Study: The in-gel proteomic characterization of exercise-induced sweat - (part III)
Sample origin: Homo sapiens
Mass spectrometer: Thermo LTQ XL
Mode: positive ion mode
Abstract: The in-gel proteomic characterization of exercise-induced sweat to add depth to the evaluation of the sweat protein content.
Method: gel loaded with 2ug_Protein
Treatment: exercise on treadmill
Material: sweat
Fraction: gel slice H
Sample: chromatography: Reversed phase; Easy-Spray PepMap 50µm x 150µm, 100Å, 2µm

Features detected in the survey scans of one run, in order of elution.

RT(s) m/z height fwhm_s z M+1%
1421 672.402 9.7e5 236 1 32
1421 472.286 7.9e5 213 1 19
1421 571.354 5.0e5 228 1 27
1421 421.757 3.2e5 68 2 38
1421 864.489 1.2e5 68 1 42
1421 385.255 1.0e5 243 1 19
1421 725.428 6.9e4 251 1 31
1421 440.730 6.3e4 53 2 32
1421 553.260 6.0e4 60 - -
1429 412.752 7.1e4 68 2 42
1436 737.534 4.1e4 38 - -
1444 737.827 1.0e5 31 2 66
1444 428.765 9.5e4 146 2 43
1444 864.884 4.6e4 53 - -
1467 359.192 7.3e4 266 1 14
1474 743.439 1.4e6 243 1 38
1474 435.772 2.8e5 115 2 47
1474 771.433 3.9e4 85 1 32
1474 368.228 3.7e4 228 - -
1482 857.131 8.6e5 38 1 14
1482 856.881 5.1e5 38 2 165
1482 787.608 1.9e5 30 2 50
1490 807.399 1.2e5 69 - -
1490 787.358 1.0e5 54 2 150
1497 860.635 3.9e5 38 2 68
1497 860.384 2.3e5 54 - -
1497 791.112 8.1e4 62 1 12
1497 791.363 7.9e4 69 - -
1513 676.385 7.7e4 524 - -
1521 627.818 4.5e4 54 - -
1529 651.330 7.2e4 69 2 52
1551 728.366 7.4e5 152 1 32
1551 507.260 4.2e5 144 2 50
1551 827.435 3.4e5 129 1 41
1551 443.235 2.1e5 129 1 18
1551 1013.514 2.0e5 136 1 50
1551 556.318 1.3e5 159 1 26
1551 498.747 8.7e4 167 2 58
1551 426.208 7.2e4 175 - -
1551 671.345 5.6e4 152 1 28
1551 772.336 3.9e4 115 3 125
1566 895.130 4.9e4 23 - -
1566 630.984 3.6e4 53 - -
1574 738.394 5.4e4 68 2 59
1574 829.383 3.8e4 68 2 79
1582 862.126 1.3e5 30 - -
1582 862.375 1.1e5 30 - -
1589 597.561 8.7e4 30 2 51
1589 597.812 8.4e4 22 - -
1612 647.326 4.9e4 30 - -
1612 632.304 3.9e4 45 - -
1642 557.303 5.9e4 113 1 22
1642 427.192 5.2e4 121 - -
1650 507.750 1.8e5 113 2 54
1650 828.413 1.3e5 106 1 32
1650 444.219 1.0e5 136 1 18
1650 730.352 8.6e4 30 1 25
1657 781.479 1.1e5 83 1 48
1657 711.340 4.1e4 106 - -
1665 663.334 1.2e5 31 3 108
1665 497.752 6.3e4 23 2 62
1665 592.307 5.5e4 76 - -
1665 498.003 5.0e4 23 - -
1673 1157.509 3.5e4 54 - -
1688 712.373 4.9e4 106 2 63
1696 583.547 5.6e4 30 - -
1696 583.296 4.4e4 30 - -
1718 730.383 5.1e5 22 2 64
1718 487.592 2.3e5 29 - -
1718 485.270 1.3e5 37 - -
1718 519.275 1.2e5 22 - -
1718 747.385 9.7e4 22 1 34
1718 876.429 7.4e4 29 - -
1718 632.359 4.7e4 29 - -
1718 372.187 3.8e4 29 - -
1718 674.344 3.5e4 29 - -
1763 366.139 8.0e4 363 - -
1778 587.286 7.4e4 132 2 80
1778 905.396 6.1e4 32 2 108
1778 593.825 5.0e4 39 - -
1786 573.261 9.3e4 32 3 75
1786 859.389 6.3e4 40 2 117
1786 856.429 4.2e4 132 1 46
1794 581.283 1.8e5 47 2 65
1794 876.428 8.6e4 63 1 48
1794 1161.561 5.0e4 47 1 66
1794 975.496 3.6e4 40 1 32
1810 940.446 5.5e4 31 - -
1881 667.321 8.5e4 25 - -
1881 681.325 7.8e4 33 - -
1881 681.074 6.1e4 25 2 71
1881 680.824 5.7e4 25 - -
1881 906.397 5.7e4 49 - -
1890 688.082 7.2e4 32 2 51
1890 550.667 5.6e4 25 - -
1890 687.832 5.3e4 25 2 104
1890 670.574 4.9e4 25 - -
1890 739.358 4.3e4 25 2 76
1898 575.296 4.8e4 41 - -
1906 673.827 1.1e5 48 - -
